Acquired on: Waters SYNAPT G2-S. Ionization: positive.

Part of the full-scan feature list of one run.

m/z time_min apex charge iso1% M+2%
797.567 13.91 2.3e2 - - -
953.749 13.92 5.2e2 - - -
925.688 13.92 4.9e2 - - -
365.271 13.92 4.0e2 - - -
827.635 13.92 3.8e2 - - -
329.316 13.92 3.4e2 - - -
816.567 13.92 3.2e2 - - -
789.569 13.92 2.8e2 - - -
642.553 13.92 5.5e2 - - -
338.341 13.92 5.1e2 - - -
605.476 13.92 4.8e2 - - -
631.491 13.92 4.4e2 - - -
799.566 13.92 3.9e2 - - -
785.563 13.92 3.8e2 - - -
971.738 13.92 3.6e2 - - -
889.583 13.92 3.0e2 - - -
441.323 13.92 3.0e2 - - -
552.503 13.92 2.9e2 - - -
686.550 13.92 2.9e2 - - -
905.754 13.92 2.8e2 - - -
590.489 13.92 2.7e2 - - -
895.653 13.92 2.2e2 - - -
613.558 13.93 4.7e2 - - -
788.540 13.93 4.7e2 - - -
791.656 13.93 4.7e2 - - -
666.637 13.93 4.6e2 - - -
519.402 13.93 4.1e2 - - -
975.715 13.93 4.0e2 - - -
614.555 13.93 3.9e2 - - -
350.253 13.93 3.8e2 - - -
761.592 13.93 3.8e2 - - -
103.055 13.93 2.5e2 - - -
830.628 13.93 2.2e2 - - -
640.619 13.93 5.3e2 - - -
576.572 13.93 5.1e2 - - -
813.590 13.93 4.3e2 - - -
935.727 13.93 3.5e2 - - -
685.508 13.93 3.1e2 - - -
268.260 13.93 3.0e2 - - -
158.097 13.93 2.6e2 - - -
945.722 13.93 5.0e2 - - -
956.757 13.93 4.7e2 - - -
840.586 13.93 4.5e2 - - -
863.668 13.93 3.6e2 - - -
901.714 13.93 3.5e2 - - -
768.660 13.93 3.2e2 - - -
951.714 13.93 3.1e2 - - -
811.625 13.93 2.8e2 - - -
703.517 13.93 2.5e2 - - -
926.682 13.94 3.5e2 - - -
745.585 13.94 3.3e2 - - -
947.800 13.94 3.1e2 - - -
945.788 13.95 5.5e2 - - -
969.732 13.95 4.8e2 - - -
862.553 13.95 4.8e2 1 73 -
826.555 13.95 3.9e2 - - -
151.097 13.95 3.0e2 - - -
313.178 13.95 5.0e2 - - -
864.574 13.95 5.0e2 - - -
952.718 13.95 4.6e2 - - -
791.664 13.95 4.5e2 - - -
629.474 13.95 3.8e2 - - -
549.413 13.95 3.6e2 - - -
808.665 13.95 3.0e2 - - -
616.501 13.95 2.6e2 - - -
883.635 13.95 2.3e2 - - -
626.364 13.96 5.6e2 - - -
505.387 13.96 4.8e2 - - -
955.692 13.96 4.2e2 - - -
813.621 13.96 3.4e2 - - -
949.517 13.96 3.3e2 - - -
743.580 13.96 3.2e2 - - -
658.518 13.96 2.6e2 - - -
629.335 13.97 5.0e2 - - -
793.670 13.97 4.9e2 - - -
549.486 13.97 4.3e2 - - -
652.537 13.97 4.1e2 - - -
187.144 13.97 4.1e2 - - -
333.333 13.97 3.7e2 - - -
659.509 13.97 3.5e2 - - -
888.729 13.97 2.9e2 - - -
843.566 13.97 2.6e2 - - -
124.965 13.98 4.7e2 - - -
647.341 13.98 4.3e2 - - -
788.587 13.98 4.0e2 - - -
816.570 13.98 3.1e2 - - -
118.041 13.98 3.0e2 - - -
923.681 13.98 2.4e2 - - -
899.687 13.98 2.2e2 - - -
958.686 13.98 2.2e2 - - -
885.555 13.98 5.1e2 - - -
468.376 13.98 4.9e2 - - -
643.572 13.98 4.8e2 - - -
617.510 13.98 3.8e2 - - -
277.216 13.98 3.8e2 - - -
900.678 13.98 3.6e2 - - -
959.723 13.98 3.6e2 - - -
383.309 13.98 3.1e2 - - -
946.786 13.98 2.7e2 - - -
935.553 13.98 4.8e2 - - -
393.309 13.98 4.7e2 - - -
710.590 13.98 4.5e2 - - -
929.713 13.98 4.0e2 - - -
798.629 13.98 3.9e2 - - -
924.699 13.98 3.5e2 - - -
605.480 13.98 3.3e2 - - -
838.556 13.98 3.2e2 - - -
679.563 13.98 3.2e2 - - -
577.572 13.98 2.4e2 - - -
393.298 13.99 4.4e2 - - -
576.504 13.99 4.2e2 - - -
439.381 13.99 3.9e2 - - -
290.086 13.99 3.7e2 - - -
889.573 13.99 3.5e2 - - -
747.568 13.99 3.4e2 - - -
843.606 13.99 2.9e2 - - -
884.698 13.99 2.8e2 - - -
936.737 13.99 2.7e2 - - -
887.737 13.99 2.5e2 - - -
421.351 13.99 5.2e2 - - -
790.592 13.99 4.7e2 1 62 -
806.646 13.99 3.6e2 - - -
749.511 13.99 3.3e2 - - -
971.682 13.99 3.0e2 - - -
788.603 13.99 2.9e2 - - -
370.354 13.99 2.8e2 - - -
888.558 13.99 2.4e2 - - -
909.553 14.00 5.5e2 - - -
934.543 14.00 5.0e2 - - -
675.515 14.00 2.7e2 - - -
643.562 14.01 5.6e2 - - -
913.735 14.01 5.4e2 1 56 -
613.553 14.01 4.4e2 - - -
647.349 14.01 4.1e2 - - -
702.539 14.01 3.7e2 - - -
954.720 14.01 2.5e2 - - -
792.564 14.01 5.4e2 - - -
725.511 14.01 4.6e2 - - -
604.596 14.01 4.6e2 - - -
903.725 14.01 3.8e2 - - -
887.720 14.01 3.8e2 - - -
825.584 14.01 3.5e2 - - -
951.722 14.01 3.3e2 - - -
797.582 14.01 3.0e2 - - -
949.714 14.01 3.0e2 - - -
295.227 14.01 2.9e2 - - -
679.575 14.01 2.3e2 - - -
928.532 14.01 5.7e2 - - -
973.695 14.01 5.1e2 - - -
355.282 14.01 5.0e2 - - -
967.723 14.01 4.8e2 - - -
942.705 14.01 4.5e2 - - -
124.087 14.01 3.8e2 - - -
801.613 14.01 3.8e2 - - -
815.596 14.01 3.4e2 - - -
828.638 14.01 3.4e2 - - -
483.367 14.01 3.2e2 - - -
903.699 14.01 3.1e2 - - -
789.547 14.01 3.0e2 - - -
947.805 14.01 3.0e2 - - -
826.558 14.01 3.0e2 - - -
827.615 14.01 2.6e2 - - -
783.604 14.01 2.5e2 - - -
840.560 14.02 5.3e2 - - -
685.513 14.02 4.8e2 - - -
134.069 14.02 4.5e2 - - -
399.249 14.02 3.8e2 - - -
738.617 14.02 3.6e2 - - -
118.042 14.02 3.5e2 - - -
761.584 14.02 3.4e2 - - -
773.618 14.02 3.2e2 - - -
965.712 14.02 2.6e2 - - -
963.791 14.02 2.4e2 - - -
961.728 14.02 2.4e2 - - -
1020.358 14.03 3.3e2 - - -
959.711 14.03 3.2e2 - - -
686.549 14.03 3.1e2 - - -
952.704 14.03 5.1e2 - - -
599.499 14.03 5.1e2 - - -
726.517 14.03 4.0e2 - - -
955.740 14.03 3.6e2 - - -
350.254 14.03 3.3e2 - - -
844.596 14.03 2.4e2 - - -
828.510 14.03 2.4e2 - - -
788.597 14.04 5.1e2 - - -
647.343 14.04 3.3e2 - - -
686.525 14.04 3.0e2 - - -
329.248 14.05 5.8e2 - - -
765.646 14.05 5.1e2 - - -
974.696 14.05 4.1e2 - - -
377.325 14.05 3.2e2 - - -
941.680 14.05 3.1e2 - - -
151.098 14.05 2.8e2 - - -
290.087 14.05 2.6e2 - - -
598.485 14.05 3.5e2 - - -
902.691 14.05 2.7e2 - - -
934.722 14.05 2.7e2 - - -
823.641 14.05 2.7e2 - - -
785.561 14.05 2.6e2 - - -
482.398 14.05 5.8e2 - - -
282.279 14.05 5.4e2 - - -
443.334 14.05 5.1e2 - - -
343.296 14.05 4.6e2 - - -
861.547 14.05 4.4e2 - - -
938.736 14.05 4.1e2 - - -
469.328 14.05 4.0e2 - - -
813.618 14.05 3.6e2 1 59 -
889.581 14.05 3.3e2 - - -
597.486 14.09 5.4e2 - - -
365.279 14.09 4.1e2 - - -
479.373 14.09 2.7e2 - - -
158.013 14.09 2.6e2 - - -
942.689 14.09 2.6e2 - - -
862.555 14.10 5.0e2 - - -
1020.367 14.10 4.5e2 - - -
760.575 14.10 4.2e2 - - -
739.628 14.10 3.9e2 - - -
325.214 14.10 3.7e2 - - -
923.554 14.10 3.4e2 - - -
136.062 14.10 2.9e2 - - -
945.733 14.10 2.8e2 - - -
957.764 14.10 2.7e2 - - -
833.576 14.10 2.4e2 - - -
834.524 14.10 5.3e2 - - -
969.731 14.10 4.1e2 - - -
830.646 14.10 3.8e2 - - -
804.632 14.10 3.5e2 - - -
910.546 14.10 3.3e2 - - -
842.586 14.10 3.2e2 - - -
959.698 14.10 3.0e2 - - -
533.416 14.10 2.9e2 - - -
744.581 14.10 2.7e2 - - -
788.552 14.10 2.7e2 - - -
644.571 14.10 2.7e2 - - -
961.773 14.10 2.5e2 - - -
999.701 14.10 2.3e2 - - -
913.738 14.11 5.7e2 - - -
781.597 14.11 4.3e2 - - -
927.688 14.11 3.9e2 - - -
887.732 14.11 3.4e2 - - -
829.581 14.11 3.1e2 - - -
393.302 14.11 2.5e2 - - -
565.520 14.11 2.5e2 - - -
801.620 14.11 2.2e2 - - -
576.505 14.12 5.0e2 - - -
747.489 14.12 4.2e2 - - -
943.688 14.12 4.1e2 1 62 -
943.739 14.12 3.9e2 - - -
552.505 14.12 3.6e2 - - -
717.543 14.12 3.5e2 - - -
746.554 14.12 3.3e2 - - -
575.508 14.12 5.5e2 - - -
909.541 14.12 5.3e2 - - -
789.583 14.12 4.8e2 - - -
885.559 14.12 4.3e2 - - -
864.570 14.12 3.8e2 - - -
769.594 14.12 3.5e2 - - -
969.704 14.12 3.4e2 - - -
934.632 14.12 3.0e2 - - -
987.675 14.12 2.3e2 - - -
601.518 14.13 5.7e2 - - -
869.721 14.13 4.5e2 - - -
910.728 14.13 4.4e2 - - -
993.737 14.13 4.0e2 - - -
911.702 14.13 4.0e2 - - -
828.639 14.13 3.5e2 - - -
901.677 14.13 3.2e2 - - -
773.516 14.13 3.1e2 - - -
864.585 14.13 3.0e2 - - -
958.698 14.13 2.9e2 - - -
453.357 14.13 2.5e2 - - -
592.538 14.13 5.7e2 - - -
663.454 14.13 4.5e2 - - -
953.704 14.13 3.9e2 - - -
494.391 14.13 3.4e2 - - -
965.701 14.13 3.1e2 - - -
819.591 14.13 3.0e2 - - -
883.697 14.14 5.3e2 1 66 -
615.488 14.14 5.0e2 - - -
171.150 14.14 4.7e2 - - -
672.525 14.14 4.4e2 - - -
479.372 14.14 4.3e2 - - -
617.514 14.14 3.8e2 - - -
904.759 14.14 3.1e2 - - -
914.745 14.14 3.1e2 - - -
442.300 14.14 2.7e2 - - -
523.399 14.14 2.7e2 - - -
859.622 14.14 2.6e2 - - -
293.209 14.14 2.5e2 - - -
139.123 14.14 2.2e2 - - -
630.615 14.15 4.8e2 - - -
897.684 14.15 2.8e2 - - -
593.337 14.15 2.5e2 - - -
937.745 14.15 5.7e2 - - -
899.683 14.15 5.0e2 - - -
967.723 14.15 4.4e2 - - -
959.559 14.15 4.3e2 - - -
931.744 14.15 4.3e2 - - -
685.550 14.15 4.3e2 - - -
338.342 14.15 3.8e2 - - -
955.714 14.15 3.6e2 - - -
778.654 14.15 3.0e2 - - -
927.545 14.16 4.9e2 - - -
256.264 14.16 4.7e2 - - -
640.624 14.16 3.1e2 - - -
385.238 14.17 3.2e2 - - -
844.617 14.17 3.0e2 - - -
886.724 14.17 2.8e2 - - -
468.377 14.17 4.9e2 - - -
924.699 14.17 4.5e2 - - -
969.727 14.17 3.9e2 - - -
945.729 14.17 3.9e2 - - -
785.575 14.17 3.7e2 - - -
507.403 14.17 3.6e2 - - -
749.511 14.17 3.6e2 - - -
799.566 14.17 3.3e2 - - -
999.718 14.17 2.6e2 - - -
605.477 14.18 5.2e2 - - -
715.540 14.18 5.1e2 - - -
617.551 14.18 5.0e2 - - -
900.704 14.18 4.4e2 - - -
887.726 14.18 4.4e2 - - -
613.481 14.18 3.9e2 - - -
600.461 14.18 3.5e2 - - -
951.720 14.18 3.1e2 - - -
997.698 14.18 3.0e2 - - -
549.413 14.18 2.7e2 - - -
836.538 14.18 5.8e2 - - -
329.250 14.18 5.8e2 - - -
599.504 14.18 4.3e2 - - -
993.716 14.18 3.5e2 - - -
806.645 14.18 3.4e2 - - -
953.548 14.18 3.0e2 - - -
948.790 14.18 2.6e2 - - -
839.638 14.18 2.4e2 - - -
413.266 14.19 5.6e2 - - -
597.486 14.19 5.0e2 - - -
861.544 14.19 4.3e2 - - -
959.728 14.19 4.2e2 - - -
804.631 14.19 4.0e2 1 80 -
881.679 14.19 4.0e2 - - -
505.388 14.19 3.9e2 - - -
931.763 14.19 3.5e2 - - -
792.562 14.19 3.4e2 - - -
681.578 14.19 2.9e2 - - -
170.129 14.19 2.7e2 - - -
716.555 14.19 2.6e2 - - -
989.688 14.19 2.4e2 1 84 -
928.706 14.20 5.0e2 - - -
900.679 14.20 4.1e2 - - -
816.563 14.20 4.0e2 - - -
747.494 14.20 3.8e2 - - -
124.087 14.20 3.8e2 - - -
904.759 14.20 3.6e2 - - -
465.356 14.20 3.1e2 - - -
745.592 14.20 4.9e2 - - -
901.691 14.20 4.9e2 - - -
871.564 14.20 4.6e2 - - -
788.593 14.20 4.5e2 1 65 -
717.529 14.20 3.6e2 - - -
946.786 14.20 3.6e2 - - -
799.544 14.20 3.3e2 - - -
929.537 14.20 3.3e2 - - -
965.804 14.20 3.2e2 - - -
469.330 14.20 2.9e2 - - -
798.635 14.21 4.7e2 - - -
139.123 14.21 4.0e2 - - -
814.609 14.21 3.8e2 - - -
957.764 14.21 3.4e2 - - -
944.728 14.21 3.1e2 - - -
853.651 14.21 2.7e2 - - -
827.559 14.21 2.6e2 - - -
944.708 14.21 5.8e2 - - -
955.735 14.21 5.6e2 - - -
282.280 14.21 5.0e2 - - -
494.392 14.21 4.5e2 - - -
903.719 14.21 4.5e2 - - -
927.745 14.21 3.7e2 - - -
124.965 14.21 3.4e2 - - -
922.767 14.21 3.0e2 - - -
785.554 14.21 3.0e2 - - -
281.248 14.21 2.9e2 - - -
770.604 14.21 2.8e2 - - -
747.536 14.21 2.7e2 - - -
337.234 14.21 2.6e2 - - -
441.320 14.21 2.4e2 - - -
913.673 14.21 2.2e2 - - -
654.553 14.22 5.8e2 - - -
817.578 14.22 5.7e2 - - -
923.689 14.22 4.7e2 - - -
926.684 14.22 4.6e2 - - -
954.734 14.22 4.5e2 - - -
537.394 14.22 4.2e2 - - -
957.680 14.22 4.0e2 - - -
910.549 14.22 3.9e2 - - -
787.567 14.22 3.9e2 - - -
702.533 14.22 3.3e2 - - -
355.283 14.22 3.3e2 - - -
837.543 14.22 3.1e2 - - -
685.542 14.22 2.9e2 - - -
